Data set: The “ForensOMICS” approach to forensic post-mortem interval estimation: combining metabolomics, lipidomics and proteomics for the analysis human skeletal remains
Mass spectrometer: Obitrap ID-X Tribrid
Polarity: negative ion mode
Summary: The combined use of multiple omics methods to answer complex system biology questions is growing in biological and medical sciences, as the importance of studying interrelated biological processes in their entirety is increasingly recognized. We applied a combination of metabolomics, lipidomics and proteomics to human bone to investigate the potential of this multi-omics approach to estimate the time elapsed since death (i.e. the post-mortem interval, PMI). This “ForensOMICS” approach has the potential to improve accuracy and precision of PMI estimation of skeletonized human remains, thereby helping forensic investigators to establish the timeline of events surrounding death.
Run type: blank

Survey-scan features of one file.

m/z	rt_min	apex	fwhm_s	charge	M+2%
537.899	10.54	2.0e4	4	-	-
488.322	10.55	2.3e4	13	-	-
459.882	10.55	2.2e4	4	-	-
762.771	10.55	2.1e4	2	-	-
849.631	10.56	2.7e4	3	-	-
859.591	10.56	2.4e4	8	-	-
561.345	10.56	2.4e4	21	-	-
899.628	10.56	2.3e4	14	-	-
469.127	10.56	2.1e4	6	-	-
1109.854	10.56	2.1e4	2	-	-
971.639	10.56	2.4e4	5	-	-
927.598	10.56	2.2e4	2	-	-
506.860	10.57	3.1e4	6	-	-
885.599	10.57	2.4e4	9	-	-
800.499	10.57	2.2e4	5	-	-
949.589	10.57	2.2e4	8	-	-
469.911	10.58	2.7e4	4	-	-
395.264	10.58	2.5e4	4	-	-
440.887	10.58	2.1e4	19	-	-
1028.686	10.58	2.6e4	3	-	-
786.840	10.58	2.6e4	10	-	-
1149.875	10.58	2.6e4	1	-	-
764.769	10.58	2.1e4	4	-	-
477.156	10.58	2.1e4	2	-	-
899.548	10.59	3.3e4	3	-	-
473.253	10.59	2.4e4	18	-	-
522.835	10.59	2.2e4	22	-	-
694.538	10.59	2.1e4	2	-	-
1040.647	10.59	2.5e4	8	-	-
477.342	10.59	2.4e4	10	-	-
850.815	10.60	2.3e4	8	-	-
864.580	10.60	2.6e4	3	-	-
891.525	10.60	2.6e4	9	-	-
612.298	10.60	2.3e4	6	-	-
462.877	10.60	2.2e4	9	-	-
1122.691	10.60	2.1e4	2	-	-
397.887	10.60	2.1e4	6	-	-
672.856	10.60	2.1e4	8	-	-
494.150	10.60	2.0e4	6	-	-
925.645	10.60	2.8e4	34	-	-
841.564	10.61	2.9e4	9	-	-
929.594	10.61	2.7e4	16	-	-
644.848	10.61	2.4e4	19	-	-
822.536	10.61	2.4e4	2	-	-
1007.799	10.61	2.3e4	4	-	-
398.884	10.61	2.3e4	2	-	-
813.511	10.61	3.2e4	9	-	-
643.374	10.61	3.1e4	9	-	-
1112.676	10.61	2.8e4	5	-	-
1150.877	10.61	2.6e4	2	-	-
452.311	10.61	2.6e4	33	-	-
600.851	10.61	2.5e4	10	-	-
700.793	10.61	2.2e4	4	-	-
800.498	10.61	2.0e4	11	-	-
1146.712	10.61	2.7e4	1	1	-
633.342	10.62	2.6e4	35	-	-
359.261	10.62	2.3e4	7	-	-
981.591	10.62	2.2e4	2	-	-
815.507	10.62	2.0e4	4	-	-
594.839	10.62	3.0e4	25	-	-
858.560	10.62	2.8e4	19	-	-
849.631	10.62	2.8e4	4	-	-
530.865	10.63	2.2e4	19	-	-
496.831	10.63	2.2e4	9	-	-
1041.650	10.63	2.1e4	4	-	-
718.568	10.63	2.0e4	4	-	-
999.686	10.63	3.0e4	8	-	-
607.324	10.63	2.3e4	14	-	-
834.564	10.63	3.6e4	12	-	-
1055.775	10.63	3.5e4	16	-	-
964.632	10.63	3.4e4	9	-	-
868.591	10.63	3.1e4	12	-	-
377.243	10.63	2.9e4	3	-	-
643.374	10.63	2.5e4	5	-	-
1227.868	10.63	2.5e4	3	-	-
612.298	10.63	2.3e4	7	-	-
918.674	10.63	2.1e4	2	-	-
905.603	10.64	2.7e4	4	-	-
723.552	10.64	2.1e4	5	-	-
459.882	10.64	2.1e4	4	-	-
885.600	10.64	2.0e4	2	-	-
642.835	10.64	2.3e4	6	-	-
1105.670	10.64	2.3e4	9	-	-
965.632	10.64	2.1e4	7	-	-
675.389	10.65	3.4e4	8	1	-
698.795	10.65	2.4e4	10	-	-
951.586	10.65	2.6e4	5	-	-
632.806	10.66	2.7e4	6	-	-
841.543	10.66	2.7e4	2	-	-
1000.689	10.66	2.1e4	7	-	-
789.476	10.66	2.0e4	2	-	-
884.600	10.66	3.9e4	20	-	-
574.847	10.66	3.5e4	8	-	-
938.701	10.66	2.6e4	3	-	-
1079.838	10.66	2.4e4	12	-	-
1193.926	10.66	2.2e4	4	-	-
900.633	10.66	2.1e4	2	-	-
526.851	10.67	3.3e4	7	-	-
994.634	10.67	2.5e4	5	-	-
1111.858	10.67	2.3e4	2	-	-
950.593	10.67	2.6e4	20	-	-
787.478	10.67	2.5e4	5	-	-
842.539	10.67	2.4e4	2	-	-
1076.716	10.67	2.4e4	3	-	-
703.443	10.67	2.1e4	5	-	-
488.322	10.67	2.1e4	10	-	-
511.883	10.67	2.1e4	7	-	-
1003.654	10.67	2.9e4	16	-	-
537.898	10.67	2.7e4	14	-	-
564.818	10.69	2.5e4	2	-	-
406.305	10.69	2.4e4	13	-	-
971.639	10.69	2.5e4	3	-	-
969.644	10.69	2.1e4	2	-	-
872.632	10.69	2.1e4	1	-	-
689.392	10.70	2.4e4	17	-	-
905.570	10.70	2.1e4	3	-	-
1053.797	10.70	2.0e4	2	-	-
751.499	10.71	2.5e4	9	-	-
608.319	10.71	2.3e4	1	-	-
1146.714	10.71	2.2e4	5	-	-
885.599	10.71	2.0e4	8	-	-
1109.854	10.71	2.7e4	2	-	-
717.567	10.72	3.4e4	16	-	-
747.428	10.72	2.6e4	5	-	-
963.633	10.73	4.0e4	2	-	-
397.087	10.73	2.2e4	6	-	-
904.566	10.73	2.1e4	4	-	-
630.809	10.73	2.8e4	4	-	-
891.526	10.73	2.6e4	4	-	-
583.214	10.73	2.5e4	1	-	-
918.672	10.73	2.1e4	3	-	-
718.568	10.73	2.3e4	9	-	-
1217.842	10.73	2.3e4	2	-	-
644.848	10.73	2.2e4	7	-	-
1068.736	10.74	2.6e4	5	-	-
1067.807	10.75	2.9e4	3	-	-
536.197	10.75	2.7e4	16	-	-
1000.688	10.75	2.3e4	2	-	-
713.413	10.75	2.3e4	5	-	-
662.827	10.75	2.1e4	4	-	-
1110.857	10.76	2.1e4	3	-	-
624.862	10.76	2.3e4	11	-	-
1070.730	10.76	2.2e4	7	1	-
692.850	10.76	2.1e4	4	-	-
473.253	10.76	2.5e4	4	-	-
458.864	10.76	2.5e4	21	-	-
778.592	10.77	3.9e4	3	-	-
849.630	10.77	3.6e4	7	-	-
1053.798	10.77	3.1e4	1	-	-
1088.748	10.77	2.9e4	6	-	-
1104.665	10.77	2.9e4	11	-	-
511.883	10.77	2.8e4	2	-	-
637.322	10.77	2.6e4	15	-	-
761.613	10.77	2.6e4	21	-	-
1079.838	10.77	2.4e4	3	-	-
840.470	10.77	2.4e4	10	-	-
352.910	10.77	2.3e4	16	-	-
477.341	10.77	2.3e4	5	-	-
981.589	10.77	2.3e4	3	-	-
897.581	10.77	2.1e4	2	-	-
830.759	10.77	2.0e4	1	-	-
488.322	10.78	2.3e4	6	-	-
980.589	10.78	2.1e4	3	-	-
459.882	10.78	2.5e4	16	-	-
1062.829	10.78	3.5e4	11	-	-
832.655	10.78	3.2e4	3	-	-
1007.799	10.78	2.5e4	12	-	-
1193.927	10.78	2.0e4	5	-	-
946.612	10.79	3.1e4	7	1	46
576.861	10.79	2.9e4	2	-	-
632.806	10.79	2.6e4	14	-	-
982.676	10.79	2.9e4	25	-	-
923.603	10.79	2.7e4	3	-	-
1110.856	10.80	2.8e4	3	-	-
1000.688	10.80	2.5e4	4	-	-
782.573	10.80	3.9e4	7	-	-
1112.675	10.81	2.9e4	13	-	-
840.786	10.81	2.7e4	7	-	-
395.264	10.81	2.2e4	7	-	-
905.691	10.81	2.5e4	11	1	-
1105.668	10.81	2.5e4	7	-	-
1193.927	10.81	2.4e4	2	-	-
905.604	10.82	3.4e4	6	-	-
521.912	10.82	2.8e4	15	-	-
607.324	10.82	2.6e4	11	-	-
1150.877	10.82	2.3e4	7	-	-
951.587	10.82	2.4e4	5	-	-
994.635	10.82	2.2e4	6	-	-
1149.876	10.83	3.2e4	3	-	-
710.363	10.83	2.8e4	3	-	-
923.603	10.83	2.6e4	10	-	-
928.600	10.83	2.5e4	1	-	-
1180.856	10.83	2.2e4	2	-	-
462.877	10.83	2.2e4	12	-	-
703.443	10.83	2.1e4	10	-	-
958.645	10.84	3.6e4	16	-	-
1070.730	10.84	2.3e4	4	-	-
618.351	10.84	2.3e4	2	-	-
922.599	10.84	2.1e4	4	-	-
935.575	10.84	2.3e4	2	-	-
800.498	10.84	2.7e4	7	-	-
762.770	10.84	2.3e4	2	-	-
832.655	10.84	2.1e4	2	-	-
949.589	10.85	3.2e4	8	-	-
946.613	10.85	2.9e4	3	-	-
858.560	10.85	2.8e4	8	-	-
1028.684	10.85	2.7e4	3	-	-
1053.797	10.85	2.4e4	4	-	-
859.590	10.85	2.3e4	7	-	-
841.538	10.85	2.3e4	3	-	-
458.865	10.85	2.2e4	2	-	-
644.380	10.86	2.2e4	5	-	-
786.840	10.86	3.1e4	3	-	-
751.499	10.86	2.3e4	6	-	-
787.477	10.86	2.3e4	2	-	-
1088.749	10.87	2.9e4	17	-	-
1079.839	10.87	2.9e4	11	-	-
1193.925	10.87	2.1e4	3	-	-
359.261	10.87	2.8e4	10	-	-
941.777	10.87	2.2e4	3	-	-
634.889	10.87	2.1e4	2	-	-
844.798	10.87	2.1e4	3	-	-
1000.688	10.88	3.0e4	18	-	-
839.541	10.88	2.7e4	6	-	-
814.510	10.88	2.3e4	2	-	-
590.822	10.88	2.3e4	20	-	-
398.884	10.88	2.2e4	4	-	-
375.256	10.88	2.1e4	7	-	-
928.600	10.88	2.1e4	4	-	-
842.541	10.88	3.1e4	4	-	-
564.818	10.88	2.5e4	4	-	-
456.251	10.88	2.1e4	4	-	-
763.460	10.88	2.0e4	14	-	-
358.859	10.89	2.6e4	4	-	-
764.769	10.89	2.2e4	2	-	-
477.342	10.89	2.1e4	6	-	-
971.640	10.90	2.6e4	19	-	-
600.851	10.90	2.6e4	15	-	-
850.815	10.90	2.3e4	8	-	-
935.577	10.90	2.3e4	2	-	-
762.770	10.90	2.2e4	2	-	-
722.406	10.90	2.0e4	8	-	-
841.540	10.90	3.6e4	3	-	-
832.654	10.90	3.5e4	2	-	-
947.611	10.90	2.2e4	3	-	-
1147.716	10.90	2.0e4	2	-	-
918.672	10.91	2.0e4	9	-	-
969.643	10.91	2.3e4	5	-	-
420.897	10.91	2.1e4	2	-	-
764.454	10.91	2.0e4	3	-	-
1094.844	10.91	3.2e4	9	-	-
1226.863	10.91	2.4e4	2	-	-
370.159	10.91	2.1e4	13	-	-
417.285	10.91	2.1e4	2	-	-
747.597	10.92	3.8e4	4	-	-
929.594	10.92	2.7e4	8	-	-
489.285	10.92	2.3e4	3	-	-
1180.854	10.93	3.0e4	5	-	-
938.699	10.93	3.0e4	5	-	-
1150.877	10.93	2.5e4	2	-	-
1070.730	10.93	2.3e4	2	-	-
1109.853	10.93	2.8e4	20	-	-
1024.634	10.93	2.4e4	5	-	-
980.590	10.93	2.4e4	14	-	-
950.592	10.93	2.1e4	4	-	-
897.579	10.94	2.5e4	6	-	-
530.865	10.94	2.4e4	14	-	-
783.573	10.94	2.8e4	9	-	-
488.886	10.94	2.4e4	45	-	-
537.899	10.94	2.3e4	5	-	-
612.298	10.94	2.3e4	11	-	-
1227.867	10.94	2.2e4	2	-	-
377.243	10.94	3.3e4	8	-	-
1234.971	10.94	2.2e4	7	-	-
482.790	10.94	2.1e4	2	-	-
501.145	10.94	2.1e4	7	-	-
946.611	10.95	2.8e4	4	-	-
1067.811	10.95	2.5e4	2	-	-
994.633	10.95	2.2e4	10	-	-
800.500	10.95	2.1e4	1	-	-
1053.798	10.95	2.3e4	7	-	-
981.590	10.95	2.2e4	4	-	-
1105.668	10.96	2.2e4	1	-	-
752.409	10.96	2.0e4	1	-	-
874.700	10.96	2.0e4	2	-	-
1002.652	10.97	3.9e4	4	-	-
947.615	10.97	3.0e4	2	-	-
798.424	10.97	2.5e4	4	-	-
859.593	10.97	2.3e4	5	-	-
1037.674	10.97	2.2e4	2	-	-
388.857	10.97	2.1e4	2	-	-
935.577	10.97	2.6e4	2	-	-
700.794	10.97	2.5e4	3	-	-
751.408	10.97	2.5e4	8	-	-
841.541	10.97	2.5e4	1	-	-
1007.798	10.97	2.2e4	10	-	-
1104.665	10.97	2.2e4	2	-	-
644.848	10.97	2.1e4	5	-	-
673.392	10.98	2.5e4	8	-	-
527.870	10.98	2.1e4	1	-	-
1112.680	10.98	2.1e4	10	-	-
918.674	10.98	2.0e4	3	-	-
730.815	10.98	2.0e4	3	-	-
618.351	10.99	2.2e4	3	-	-
762.770	10.99	2.2e4	6	-	-
710.824	10.99	2.1e4	8	-	-
420.897	10.99	2.1e4	4	-	-
1036.673	10.99	3.6e4	18	-	-
959.718	10.99	2.3e4	4	-	-
1068.737	10.99	2.2e4	2	-	-
1110.856	10.99	2.6e4	4	-	-
1076.714	11.00	2.3e4	2	-	-
634.888	11.00	2.1e4	7	-	-
934.576	11.01	3.3e4	2	-	-
1003.654	11.01	3.0e4	18	-	-
413.265	11.01	3.4e4	3	-	-
391.895	11.01	2.3e4	1	-	-
643.374	11.01	2.1e4	14	-	-
1094.637	11.01	2.6e4	3	-	-
424.832	11.02	2.8e4	10	-	-
477.341	11.02	2.2e4	5	-	-
841.539	11.02	2.8e4	22	-	-
662.828	11.02	2.1e4	13	-	-
993.636	11.03	3.7e4	6	-	-
377.243	11.03	2.9e4	2	-	-
1154.827	11.03	2.1e4	3	-	-
948.650	11.03	2.1e4	2	-	-
1226.865	11.03	2.8e4	5	1	-
556.873	11.03	2.8e4	25	-	-
927.597	11.03	2.6e4	8	-	-
527.870	11.03	2.6e4	3	-	-
1052.798	11.03	2.4e4	5	-	-
840.470	11.03	2.2e4	8	-	-
789.475	11.03	2.1e4	6	-	-
905.691	11.04	2.7e4	5	1	-
1070.730	11.04	2.7e4	5	-	-
1104.665	11.04	2.7e4	14	-	-
598.852	11.04	2.1e4	11	-	-
1028.683	11.04	2.2e4	9	-	-
763.458	11.05	2.4e4	4	-	-
519.388	11.05	2.6e4	2	-	-
761.614	11.05	2.5e4	18	-	-
994.634	11.06	2.8e4	4	-	-
590.822	11.06	2.2e4	9	-	-
1105.670	11.08	2.0e4	2	-	-
377.243	11.08	2.8e4	2	-	-
564.818	11.08	2.3e4	20	-	-
813.511	11.09	2.9e4	3	-	-
819.581	11.09	2.7e4	5	-	-
1078.718	11.09	2.6e4	2	-	-
537.898	11.09	2.5e4	5	-	-
859.592	11.09	2.4e4	5	-	-
352.910	11.09	2.3e4	15	-	-
477.342	11.09	2.2e4	10	-	-
969.644	11.09	2.9e4	3	-	-
799.504	11.09	2.7e4	5	-	-
612.298	11.10	3.3e4	8	-	-
698.796	11.10	3.0e4	5	-	-
980.589	11.10	2.8e4	6	-	-
923.604	11.10	2.4e4	7	-	-
356.844	11.10	2.2e4	2	-	-
398.885	11.10	2.2e4	9	-	-
589.899	11.10	2.2e4	11	-	-
459.882	11.10	2.1e4	10	-	-
840.786	11.10	2.6e4	4	-	-
959.719	11.10	2.4e4	4	-	-
1076.717	11.10	2.4e4	11	-	-
511.883	11.10	2.2e4	3	-	-
395.264	11.11	2.1e4	10	-	-
942.597	11.11	3.4e4	12	-	-
359.261	11.11	2.5e4	14	-	-
428.843	11.11	2.3e4	4	-	-
764.454	11.11	2.1e4	5	-	-
858.561	11.11	3.3e4	4	-	-
685.422	11.11	3.0e4	13	-	-
1227.866	11.11	2.5e4	9	-	-
854.606	11.11	2.4e4	4	-	-
1105.667	11.11	2.2e4	2	-	-
420.897	11.11	2.2e4	5	-	-
632.806	11.12	2.3e4	6	-	-
1068.736	11.12	2.2e4	4	-	-
391.895	11.13	2.2e4	9	-	-
462.877	11.13	2.1e4	9	-	-
406.305	11.14	2.4e4	7	-	-
700.793	11.14	2.4e4	5	-	-
618.351	11.14	2.3e4	2	-	-
583.213	11.14	2.2e4	6	-	-
766.783	11.14	2.1e4	2	-	-
522.835	11.14	3.0e4	30	-	-
902.639	11.14	2.4e4	9	-	-
747.597	11.14	2.0e4	8	-	-
971.640	11.14	2.5e4	5	-	-
722.406	11.14	2.4e4	14	-	-
922.601	11.14	2.3e4	4	-	-
879.554	11.14	2.3e4	5	-	-
658.810	11.14	2.1e4	4	-	-
719.566	11.15	2.9e4	9	-	-
559.306	11.15	2.2e4	16	-	-
959.719	11.15	2.7e4	3	-	-
1053.797	11.15	2.5e4	5	-	-
